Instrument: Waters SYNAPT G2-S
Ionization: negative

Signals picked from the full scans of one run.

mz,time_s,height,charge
412.136,502,1.1e3,-
809.385,502,4.4e2,-
278.915,502,2.8e2,-
514.062,502,2.7e2,-
367.208,503,7.8e2,1
547.009,503,5.2e2,-
363.210,503,4.1e2,-
395.148,503,3.0e2,-
365.192,505,5.9e2,-
593.266,507,2.4e2,-
550.343,508,3.2e2,-
939.409,508,2.8e2,-
791.380,509,6.6e2,1
258.989,509,3.5e2,-
293.209,510,2.3e3,1
363.177,510,2.1e3,1
595.279,510,8.2e2,-
374.164,510,3.5e2,-
140.939,510,3.1e2,-
279.122,511,3.2e2,-
671.400,512,4.4e2,-
499.165,512,3.0e2,-
271.225,513,6.5e2,-
269.209,513,4.4e2,-
134.894,513,2.8e2,-
495.029,513,2.7e2,-
342.135,514,1.1e3,1
297.240,514,9.7e2,-
371.239,514,7.0e2,-
263.128,514,4.1e2,-
373.162,515,1.1e3,-
297.241,515,1.1e3,-
500.218,515,3.5e2,-
520.260,515,3.3e2,-
319.152,515,2.4e2,-
251.127,516,1.8e3,-
612.252,516,1.3e3,-
112.985,516,5.7e2,-
493.031,519,2.2e3,1
224.019,520,5.9e2,-
515.012,520,2.7e2,-
596.282,521,2.8e2,-
269.211,522,4.2e2,-
478.287,523,2.3e3,-
791.371,523,8.2e2,-
333.002,523,3.8e2,-
447.131,523,3.2e2,-
252.130,523,3.0e2,-
118.924,523,2.6e2,-
506.318,524,3.4e3,-
250.143,526,9.2e2,-
956.437,526,2.5e2,-
295.225,527,2.4e3,1
395.148,527,5.8e2,-
499.716,527,3.5e2,-
363.212,527,3.1e2,-
595.268,530,2.6e2,-
239.128,530,2.5e2,-
194.904,532,2.6e2,-
199.997,532,2.6e2,-
492.340,533,8.4e2,-
509.025,533,4.2e2,-
499.713,534,3.4e2,-
299.256,535,4.4e3,1
297.240,535,7.0e2,-
792.384,536,3.1e2,-
301.155,537,5.5e2,-
955.441,537,4.5e2,-
610.363,541,2.0e3,1
571.280,541,1.5e3,-
345.167,541,1.2e3,1
433.231,541,5.7e2,1
325.107,541,3.1e2,-
509.028,545,3.9e2,-
297.241,547,1.7e3,1
453.193,547,4.8e2,-
189.038,547,4.2e2,-
293.175,547,3.1e2,-
717.346,547,2.9e2,-
345.168,551,2.9e2,-
571.282,552,1.4e3,1
271.225,552,1.0e3,-
433.235,552,3.9e2,-
508.335,553,1.4e3,-
377.268,553,2.6e2,-
415.244,554,2.7e3,-
293.177,555,3.3e2,-
953.434,555,3.1e2,-
339.123,557,7.2e2,-
118.924,557,3.5e2,-
423.163,557,2.8e2,-
793.398,557,2.5e2,-
359.184,558,3.9e2,-
362.200,562,9.2e2,-
745.385,562,6.2e2,1
265.143,562,3.3e2,-
429.157,563,5.4e2,-
327.250,563,4.8e2,-
136.891,563,3.2e2,-
529.062,563,2.5e2,-
271.226,564,2.6e3,-
467.211,564,6.4e2,1
429.188,564,2.7e2,-
429.260,565,1.1e3,-
547.009,565,5.4e2,-
363.177,565,2.5e2,-
178.050,566,2.4e2,-
351.143,568,4.6e2,-
330.171,568,3.1e2,-
443.299,568,2.5e2,-
403.154,569,2.2e3,-
253.215,569,1.7e3,-
439.184,570,2.8e2,-
526.030,571,4.5e2,-
439.179,571,4.4e2,-
228.978,571,2.9e2,-
355.141,573,2.8e2,-
533.228,573,2.6e2,-
507.271,574,5.0e2,-
717.350,574,3.3e2,-
689.322,575,9.8e2,1
401.156,575,4.8e2,-
377.193,575,4.6e2,-
194.905,575,4.1e2,-
251.127,575,3.9e2,-
112.985,575,3.8e2,-
551.241,575,3.3e2,-
707.366,575,3.0e2,-
289.142,575,2.7e2,-
432.188,575,2.6e2,-
130.040,578,3.0e2,-
555.280,578,2.4e2,-
507.266,579,6.5e2,-
171.957,579,2.9e2,-
433.325,579,2.7e2,-
341.139,580,4.6e3,1
439.182,580,3.5e2,-
178.050,581,2.8e2,-
457.313,582,5.2e2,-
118.925,582,3.4e2,-
261.042,582,3.1e2,-
200.985,584,3.4e2,-
860.575,584,3.2e2,-
529.056,584,3.2e2,-
204.981,584,2.7e2,-
367.154,585,1.9e3,-
498.925,587,3.5e2,-
269.044,588,3.6e2,-
383.185,589,6.8e2,-
265.106,589,6.8e2,-
860.563,589,4.5e2,1
327.124,589,3.9e2,-
180.956,590,2.7e2,-
200.855,591,4.2e2,-
525.028,592,1.5e3,1
348.999,592,3.9e2,-
409.230,592,3.8e2,-
369.141,595,8.3e2,-
860.571,595,4.8e2,-
302.159,596,1.1e3,-
473.176,596,3.0e2,-
377.265,596,2.5e2,-
353.160,597,1.7e3,-
365.230,597,7.5e2,-
299.256,597,4.1e2,-
431.186,597,3.5e2,-
383.152,597,3.3e2,-
508.270,597,2.9e2,-
280.972,597,2.8e2,-
199.850,597,2.7e2,-
255.231,598,2.2e3,-
451.195,598,2.1e3,1
562.982,598,3.0e2,-
452.196,599,6.2e2,1
351.213,599,3.6e2,-
377.269,599,3.3e2,-
385.115,599,3.2e2,-
379.175,600,1.7e3,-
349.232,600,1.1e3,-
437.216,600,3.9e2,-
401.078,600,3.1e2,-
117.928,601,5.0e2,-
541.023,602,5.1e2,-
222.839,602,2.7e2,-
100.933,603,8.1e2,-
136.891,603,6.1e2,-
556.999,603,3.6e2,-
201.857,603,2.5e2,-
204.979,604,3.7e2,-
228.978,604,2.5e2,-
116.928,606,3.4e3,-
547.012,606,4.4e2,-
238.834,606,4.2e2,-
217.853,606,2.7e2,-
279.122,607,4.8e2,-
206.966,607,2.6e2,-
125.928,608,4.7e2,-
285.115,608,3.9e2,-
197.948,608,3.6e2,-
140.939,609,2.1e3,-
